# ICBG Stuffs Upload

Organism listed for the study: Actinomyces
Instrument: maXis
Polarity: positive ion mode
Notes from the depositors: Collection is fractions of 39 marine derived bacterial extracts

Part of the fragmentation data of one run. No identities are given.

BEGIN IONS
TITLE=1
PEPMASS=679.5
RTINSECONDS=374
47.4 452
184.1 410
279.1 606
344.4 393
349.1 487
467.1 350
470.1 504
472.2 367
473.1 393
522.8 350
525.1 359
544.1 410
573.2 350
679.5 999
END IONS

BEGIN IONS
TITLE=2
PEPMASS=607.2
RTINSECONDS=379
145.1 164
199.1 171
202.9 161
241.1 214
243.1 316
244.1 164
279.1 999
280.1 565
307.1 183
322.3 199
369.1 177
460.1 171
549.1 388
550.1 174
END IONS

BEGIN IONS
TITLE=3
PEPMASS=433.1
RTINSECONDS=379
80.7 527
96.5 505
155.1 516
159.0 494
165.1 801
191.1 999
248.1 505
263.1 977
271.7 659
313.1 637
337.8 472
339.9 538
359.1 560
366.9 472
END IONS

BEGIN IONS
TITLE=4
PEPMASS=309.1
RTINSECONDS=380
141.1 467
166.1 314
179.1 348
181.1 394
189.1 574
191.1 712
210.1 329
218.1 528
225.1 999
235.1 597
238.1 448
263.1 547
266.1 352
281.1 566
END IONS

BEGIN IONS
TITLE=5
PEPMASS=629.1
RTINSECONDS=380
151.3 711
246.1 636
263.1 772
266.1 681
278.1 636
301.4 636
303.1 696
304.1 757
323.3 620
433.1 999
452.2 711
477.1 666
521.8 636
571.1 636
END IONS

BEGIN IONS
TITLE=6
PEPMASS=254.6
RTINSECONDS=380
66.4 361
99.0 481
140.9 407
158.9 305
160.9 296
198.9 435
200.9 351
216.9 999
218.9 379
232.9 351
234.9 305
235.0 333
238.9 268
253.0 370
END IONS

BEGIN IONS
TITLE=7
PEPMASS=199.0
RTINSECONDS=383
45.9 367
51.3 421
69.6 421
86.5 312
86.8 429
95.9 320
123.0 351
132.0 437
133.9 367
139.0 312
139.9 437
157.0 687
175.0 999
178.0 359
END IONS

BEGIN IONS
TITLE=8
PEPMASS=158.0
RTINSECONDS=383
98.0 396
110.0 285
123.7 40
134.0 436
134.9 293
135.0 373
138.9 309
143.0 999
144.0 396
155.0 389
END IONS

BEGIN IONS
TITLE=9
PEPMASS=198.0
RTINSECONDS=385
80.5 315
114.1 361
122.9 484
139.0 369
139.9 546
149.1 323
152.9 461
156.3 423
157.0 630
158.8 400
158.9 330
159.0 430
175.0 999
175.0 361
END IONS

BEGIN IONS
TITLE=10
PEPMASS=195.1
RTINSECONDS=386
69.1 463
73.4 463
95.1 381
96.0 700
110.3 391
121.0 484
130.7 433
139.0 463
150.1 505
157.0 999
167.1 330
175.0 422
180.0 402
193.0 422
END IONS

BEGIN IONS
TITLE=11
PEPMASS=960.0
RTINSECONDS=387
136.3 706
159.1 895
198.1 999
395.0 792
458.8 775
618.7 861
709.3 895
733.7 706
788.1 895
810.1 964
812.5 879
847.6 844
854.7 723
885.2 758
END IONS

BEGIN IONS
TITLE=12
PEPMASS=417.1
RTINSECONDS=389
73.5 202
144.2 258
167.1 224
178.1 327
179.1 220
212.0 215
226.0 194
237.1 263
250.1 211
279.1 999
291.1 237
292.9 215
308.1 202
342.9 190
END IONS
